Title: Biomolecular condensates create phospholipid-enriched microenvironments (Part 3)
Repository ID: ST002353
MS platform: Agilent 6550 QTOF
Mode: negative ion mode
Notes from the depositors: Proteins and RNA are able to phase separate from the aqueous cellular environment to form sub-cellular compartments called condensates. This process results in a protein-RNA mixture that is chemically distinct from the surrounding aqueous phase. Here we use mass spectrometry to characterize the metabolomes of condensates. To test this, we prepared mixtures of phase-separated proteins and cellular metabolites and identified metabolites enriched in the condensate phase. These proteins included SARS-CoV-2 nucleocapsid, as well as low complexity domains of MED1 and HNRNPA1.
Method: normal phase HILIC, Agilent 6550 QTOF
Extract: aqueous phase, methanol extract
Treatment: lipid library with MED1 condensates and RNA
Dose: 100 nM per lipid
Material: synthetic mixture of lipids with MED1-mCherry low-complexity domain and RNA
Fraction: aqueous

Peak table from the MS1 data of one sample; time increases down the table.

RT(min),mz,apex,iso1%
19.26,311.176,1.5e4,-
19.36,308.107,1.9e4,-
19.42,145.540,3.6e4,-
19.46,215.068,1.9e4,-
19.52,261.073,2.1e4,-
19.52,308.107,1.9e4,-
19.80,289.270,3.4e4,-
20.04,289.270,3.6e4,-
20.32,288.950,2.7e4,-
20.37,369.060,2.9e4,-
20.45,342.000,2.2e4,-
20.57,351.050,3.4e4,-
20.66,234.923,2.2e4,-
20.68,473.034,2.4e4,-
20.73,174.956,2.2e4,-
20.76,290.949,2.3e4,-
21.11,251.129,2.2e4,-
21.13,273.937,1.9e4,-
21.21,356.007,2.6e4,-
21.26,76.970,2.1e4,-
21.29,131.035,2.1e4,-
21.29,307.191,2.1e4,-
21.36,145.540,2.0e4,-
21.84,260.956,1.8e4,-
21.86,288.950,1.9e4,-
22.52,288.950,1.4e4,-
22.62,289.257,1.6e4,-
22.65,226.987,1.4e4,-
22.68,168.965,1.6e4,-
22.68,211.134,1.4e4,-
22.72,341.003,1.2e4,-
22.73,274.076,1.2e4,-
22.75,119.035,1.1e4,-
22.77,605.860,1.2e4,-
22.80,647.825,1.6e4,-
22.82,286.954,3.6e4,-
22.83,293.891,2.1e4,-
22.85,274.934,2.6e4,-
22.85,795.804,1.6e4,-
22.85,378.943,1.5e4,-
22.86,233.925,3.6e4,-
22.86,562.857,3.4e4,48
22.86,290.948,3.4e4,-
22.86,482.886,3.4e4,-
22.86,136.992,1.6e4,-
22.86,361.898,1.6e4,-
22.86,487.877,1.5e4,-
22.86,383.903,1.5e4,-
22.86,376.909,1.4e4,-
22.86,438.928,1.2e4,-
22.88,408.937,3.5e4,-
22.88,665.834,2.0e4,-
22.88,275.935,1.7e4,-
22.88,423.916,1.4e4,-
22.88,236.142,1.3e4,-
22.90,273.937,2.9e4,-
22.93,497.898,3.4e4,-
22.93,648.822,1.9e4,-
22.93,690.833,1.5e4,-
22.95,454.888,3.5e4,-
22.95,378.913,2.3e4,-
22.95,453.892,1.8e4,-
22.96,692.828,3.6e4,-
22.96,234.923,3.0e4,-
22.96,691.830,2.9e4,-
22.96,396.867,2.8e4,-
22.96,320.118,2.8e4,-
22.96,396.919,2.7e4,-
22.96,561.860,2.6e4,-
22.96,666.831,2.3e4,-
22.96,247.940,1.8e4,-
22.96,253.144,1.4e4,-
22.98,589.853,3.6e4,-
22.98,362.895,3.3e4,-
22.98,453.998,3.2e4,-
22.98,442.871,2.6e4,-
22.98,260.956,2.3e4,-
22.98,315.948,2.3e4,-
22.98,602.869,2.2e4,-
22.98,363.933,2.1e4,-
22.98,303.929,1.9e4,-
22.98,366.927,1.6e4,-
22.98,188.972,1.5e4,-
22.98,796.802,1.5e4,-
22.98,419.174,1.5e4,-
22.98,500.887,1.4e4,-
23.00,455.889,1.3e4,-
23.01,248.938,1.6e4,-
23.01,294.890,1.6e4,-
23.03,301.932,3.1e4,-
23.03,330.919,2.2e4,-
23.03,424.912,2.0e4,-
23.03,312.902,1.6e4,-
23.06,271.940,3.2e4,-
23.06,543.850,2.6e4,-
23.06,693.828,1.8e4,-
23.08,198.955,3.0e4,-
23.08,586.859,2.4e4,-
23.08,590.852,2.3e4,-
23.08,232.979,2.1e4,-
23.10,601.871,1.7e4,-
23.11,488.052,1.6e4,-
23.13,406.902,1.8e4,-
23.15,499.894,2.0e4,-
23.18,285.987,2.3e4,-
23.21,313.055,1.9e4,-
23.33,121.031,1.8e4,-
23.34,303.185,2.4e4,-
23.48,261.109,3.1e4,-
23.49,308.107,3.5e4,-
23.54,1034.991,1.9e4,-
23.59,303.184,2.6e4,-
23.61,121.031,1.9e4,-
23.64,212.971,3.2e4,-
23.74,233.080,3.3e4,-
23.82,303.187,2.4e4,-
23.91,612.208,2.2e4,-
23.99,76.970,1.8e4,-
24.12,315.948,1.6e4,-
24.19,303.191,1.8e4,-
24.24,179.000,1.4e4,-
24.27,145.039,2.4e4,-
24.32,137.992,1.7e4,-
24.44,387.024,1.4e4,-
24.49,226.988,1.5e4,-
24.52,367.212,1.3e4,-
24.52,349.062,1.2e4,-
24.54,373.009,1.3e4,-
24.59,167.019,1.2e4,-
24.70,262.069,2.2e4,-
24.83,294.091,2.1e4,-
24.83,289.263,1.6e4,-
24.83,373.009,1.4e4,-
24.92,167.019,1.6e4,-
24.95,152.007,1.9e4,-
25.11,120.977,1.2e4,-
25.13,233.080,2.0e4,-
25.20,123.012,1.2e4,-
25.21,226.990,1.3e4,-
25.30,251.094,1.1e4,-
25.35,61.017,1.3e4,-
25.39,145.042,8.7e3,-
25.46,335.047,2.5e4,-
25.46,349.063,1.8e4,-
25.46,300.986,8.7e3,-
25.61,163.988,1.6e4,-
25.64,164.985,3.4e4,-
25.64,357.028,1.2e4,-
25.64,209.992,7.4e3,-
25.66,179.000,3.2e4,-
25.68,143.022,6.6e3,-
25.68,649.118,6.2e3,-
25.69,142.020,2.5e4,-
25.69,340.011,1.2e4,-
25.69,449.166,5.4e3,-
25.71,641.153,1.3e4,-
25.71,627.137,9.6e3,-
25.71,210.988,8.1e3,-
25.71,271.000,5.4e3,-
25.71,655.168,4.8e3,-
25.73,663.134,8.5e3,-
25.73,283.011,4.7e3,-
25.73,299.004,4.2e3,-
25.73,324.994,3.5e3,-
25.74,178.004,1.5e4,-
25.74,207.000,6.0e3,-
25.76,296.009,2.1e4,-
25.76,355.027,1.1e4,-
25.76,118.035,6.2e3,-
25.76,323.002,4.1e3,-
25.76,282.013,4.0e3,-
25.76,270.002,3.9e3,-
25.76,278.033,3.8e3,-
25.76,321.006,3.4e3,-
25.78,208.992,2.3e4,-
25.78,297.006,2.0e4,23
25.78,207.995,1.5e4,-
25.78,224.008,7.8e3,-
25.78,254.995,7.0e3,-
25.78,277.999,5.8e3,-
25.79,252.003,1.8e4,-
25.79,354.031,1.4e4,-
25.79,295.012,1.3e4,-
25.79,127.002,7.5e3,-
25.79,268.013,7.4e3,-
25.79,387.015,3.6e3,-
25.79,229.082,3.5e3,-
25.79,161.936,3.0e3,-
25.81,223.010,2.0e4,-
25.81,309.028,1.8e4,-
25.81,222.011,1.4e4,-
25.81,269.007,7.5e3,-
25.81,259.001,5.6e3,-
25.81,322.006,4.3e3,-
25.81,34.968,3.2e3,-
25.83,310.024,3.4e4,-
25.83,267.014,3.1e4,-
25.83,266.018,3.0e4,-
25.83,251.007,8.8e3,-
25.83,253.999,6.9e3,-
25.83,463.182,5.0e3,-
25.83,281.036,4.6e3,-
25.83,336.022,3.8e3,-
25.84,353.033,9.5e3,-
25.84,358.998,5.6e3,-
25.84,204.943,3.9e3,-
25.84,606.158,3.9e3,-
25.84,338.020,3.6e3,-
25.86,225.003,8.3e3,-
25.86,312.021,6.1e3,-
25.86,279.037,5.0e3,-
25.86,620.173,4.5e3,-
25.86,352.032,4.3e3,-
25.86,993.182,3.2e3,-
25.88,665.093,5.8e3,-
25.88,308.037,5.7e3,-
25.88,633.186,5.5e3,-
25.88,283.264,4.7e3,-
25.88,701.090,4.6e3,-
25.88,337.018,4.4e3,-
25.89,191.035,1.3e4,-
25.89,163.040,1.3e4,-
25.89,679.109,7.1e3,-
25.89,278.996,5.3e3,-
25.89,971.199,4.2e3,-
25.89,271.029,3.6e3,-
25.91,235.041,1.3e4,-
25.91,287.036,4.0e3,-
25.93,162.043,8.9e3,-
25.93,215.042,7.3e3,-
25.93,255.124,6.1e3,-
25.93,644.114,4.1e3,-
25.93,359.173,2.9e3,-
25.94,278.036,6.0e3,-
25.94,658.130,4.4e3,-
25.96,717.064,4.3e3,-
25.96,442.191,4.3e3,-
25.96,957.183,3.7e3,-
25.96,438.982,3.6e3,-
25.96,1009.154,3.1e3,-
25.97,42.002,1.9e4,-
25.97,164.042,1.6e4,-
25.97,681.067,7.8e3,-
25.97,213.076,5.2e3,-
25.97,106.022,4.0e3,-
25.99,167.071,1.2e4,-
25.99,297.170,9.9e3,-
25.99,436.980,9.8e3,-
25.99,695.082,7.9e3,-
25.99,253.106,7.2e3,-
25.99,138.020,6.4e3,-
25.99,397.188,4.9e3,-
25.99,169.087,3.6e3,-
25.99,458.989,3.4e3,-
25.99,349.002,3.0e3,-
26.01,103.024,2.1e4,-
26.01,369.192,1.7e4,-
26.01,237.147,1.5e4,-
26.01,339.181,1.4e4,-
26.01,265.180,1.4e4,-
26.01,655.421,1.4e4,-
26.01,228.134,1.1e4,-
26.01,367.176,1.1e4,-
26.01,235.096,1.0e4,-
26.01,395.243,8.9e3,-
26.01,270.142,8.6e3,-
26.01,285.170,8.4e3,-
26.01,351.180,7.9e3,-
26.01,168.029,7.7e3,-
26.01,198.040,7.7e3,-
26.01,299.149,7.5e3,-
26.01,225.080,7.5e3,-
26.01,213.113,7.1e3,-
26.01,267.123,6.8e3,-
26.01,267.087,6.8e3,-
26.01,327.181,6.6e3,-
26.01,166.062,6.5e3,-
26.01,356.172,6.4e3,-
26.01,341.196,6.3e3,-
26.01,202.037,6.0e3,-
26.01,280.161,5.4e3,-
26.01,733.038,5.4e3,-
26.01,245.082,4.7e3,-
26.01,484.202,4.6e3,-
26.01,981.018,4.3e3,-
26.01,443.189,4.3e3,-
26.01,308.159,4.1e3,-
26.01,416.023,3.9e3,-
26.01,267.159,3.8e3,-
26.01,183.139,3.7e3,-
26.02,366.995,3.0e4,-
26.02,381.012,2.0e4,-
26.02,194.090,1.7e4,-
26.02,325.166,1.5e4,-
26.02,418.030,1.5e4,35
26.02,252.133,1.5e4,-
26.02,277.144,1.3e4,-
26.02,179.071,1.3e4,-
26.02,155.071,1.0e4,-
26.02,115.040,9.7e3,-
26.02,203.035,9.4e3,-
26.02,235.133,9.0e3,-
26.02,231.140,9.0e3,-
26.02,211.098,8.7e3,-
26.02,345.151,8.7e3,-
26.02,229.012,8.7e3,-
26.02,295.180,8.5e3,-
26.02,283.118,8.3e3,-
26.02,697.041,8.2e3,-
26.02,254.147,7.8e3,-
26.02,249.113,7.8e3,-
26.02,209.082,7.4e3,-
26.02,345.054,7.3e3,-
26.02,388.980,6.9e3,-
26.02,266.149,6.6e3,-
26.02,353.193,5.6e3,-
26.02,347.131,5.6e3,-
26.02,282.106,5.5e3,-
26.02,177.055,5.3e3,-
26.02,165.092,5.1e3,-
26.02,136.016,4.8e3,-
26.02,285.990,4.8e3,-
26.02,313.164,4.6e3,-
26.02,221.154,3.6e3,-
26.04,659.085,1.8e4,-
26.04,673.100,1.8e4,-
26.04,399.200,1.7e4,-
26.04,208.142,1.4e4,-
26.04,351.022,1.4e4,-
26.04,416.199,1.3e4,-
26.04,383.206,1.1e4,-
26.04,227.093,9.9e3,-
26.04,428.213,9.1e3,-
26.04,365.035,8.8e3,-
26.04,398.202,8.1e3,-
26.04,649.159,7.6e3,-
26.04,413.207,7.4e3,-
26.04,101.024,7.4e3,-
26.04,304.118,5.8e3,-
26.06,635.145,2.8e4,23
26.06,429.211,1.6e4,-
26.06,987.174,6.9e3,-
26.06,285.076,6.2e3,-
26.06,951.176,6.0e3,-
26.06,137.025,5.6e3,-
26.07,657.126,1.7e4,-
26.07,159.066,1.5e4,-
26.07,201.027,7.9e3,-
26.07,973.157,7.4e3,-
26.07,169.050,5.3e3,-
26.09,643.111,2.3e4,26
26.09,145.014,1.0e4,-
26.09,351.046,9.8e3,-
26.09,971.198,8.6e3,-
26.09,207.046,5.3e3,-
26.11,151.076,1.1e4,-
26.11,259.003,8.8e3,-
26.11,206.015,8.6e3,-
26.11,203.946,6.8e3,-
26.11,936.204,6.6e3,-
26.12,192.033,2.8e4,-
26.12,209.028,1.4e4,-
26.12,147.030,9.5e3,-
26.12,269.002,6.5e3,-
26.14,129.092,1.3e4,-
26.14,325.196,9.1e3,-
26.16,349.057,1.6e4,-
26.16,957.183,1.3e4,-
26.16,332.041,1.1e4,-
26.16,115.004,7.4e3,-
26.16,152.020,6.8e3,-
26.16,236.103,6.3e3,-
26.16,204.031,6.2e3,-
26.16,949.216,5.9e3,-
26.17,350.052,1.6e4,-
26.17,55.018,9.5e3,-
26.17,222.019,7.1e3,-
26.19,179.015,8.8e3,-
26.19,212.137,7.2e3,-
26.21,935.201,1.6e4,-
26.21,210.990,5.5e3,-
26.22,641.152,2.0e4,-
26.22,205.023,8.6e3,-
26.22,348.055,7.0e3,-
26.22,444.109,6.2e3,-
26.22,161.936,5.9e3,-
26.24,192.016,1.5e4,-
26.24,235.161,1.1e4,-
26.24,254.996,7.5e3,-
26.24,333.037,6.6e3,-
26.24,259.110,6.4e3,-
26.24,366.014,5.6e3,-
26.26,145.049,1.6e4,-
26.26,176.999,9.7e3,-
26.26,251.015,6.8e3,-
26.26,650.102,6.6e3,-
26.27,197.081,1.2e4,-
26.27,276.168,9.7e3,-
26.27,222.021,8.7e3,-
26.27,358.996,7.5e3,-
